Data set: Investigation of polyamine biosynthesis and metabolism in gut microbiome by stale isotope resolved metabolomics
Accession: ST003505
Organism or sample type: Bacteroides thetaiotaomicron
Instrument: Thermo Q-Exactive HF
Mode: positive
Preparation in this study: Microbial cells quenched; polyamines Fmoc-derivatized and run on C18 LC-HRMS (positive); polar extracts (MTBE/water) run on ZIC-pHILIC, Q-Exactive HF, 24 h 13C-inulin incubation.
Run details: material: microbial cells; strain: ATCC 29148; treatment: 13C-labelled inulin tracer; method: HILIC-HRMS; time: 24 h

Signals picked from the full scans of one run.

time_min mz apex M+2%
10.31 204.0979 2.4e5 -
10.31 291.1661 2.4e5 -
10.32 191.0662 6.7e5 -
10.32 314.1638 2.5e5 -
10.33 314.6557 2.6e5 -
10.33 195.1491 2.5e5 -
10.33 490.2137 2.2e5 -
10.34 106.0866 9.1e5 -
10.34 292.1323 2.3e5 -
10.35 333.1766 8.4e5 -
10.35 522.2653 3.4e5 -
10.35 156.5925 3.1e5 -
10.36 87.0446 1.3e6 -
10.36 105.0702 3.7e5 -
10.37 284.1715 8.7e5 -
10.38 277.1394 2.4e5 -
10.38 134.0812 2.3e5 -
10.39 317.1817 1.0e6 -
10.39 242.1246 7.8e5 -
10.39 159.0946 4.5e5 -
10.40 305.1817 1.8e6 -
10.40 244.1291 1.8e6 -
10.40 103.1314 5.4e5 -
10.41 284.0255 1.5e6 -
10.41 343.1725 1.3e6 -
10.41 106.0866 1.3e6 -
10.42 234.0430 5.5e5 -
10.42 105.0702 4.1e5 -
10.42 408.2087 3.0e5 -
10.42 233.1133 2.9e5 -
10.42 577.2458 2.4e5 -
10.46 235.0924 2.5e6 -
10.46 258.1448 2.4e6 -
10.46 59.0611 2.0e6 -
10.46 106.0866 1.4e6 -
10.46 114.0916 7.0e5 -
10.46 122.0966 6.0e5 -
10.46 358.2081 5.0e5 -
10.46 179.6078 4.6e5 -
10.46 472.2137 3.0e5 -
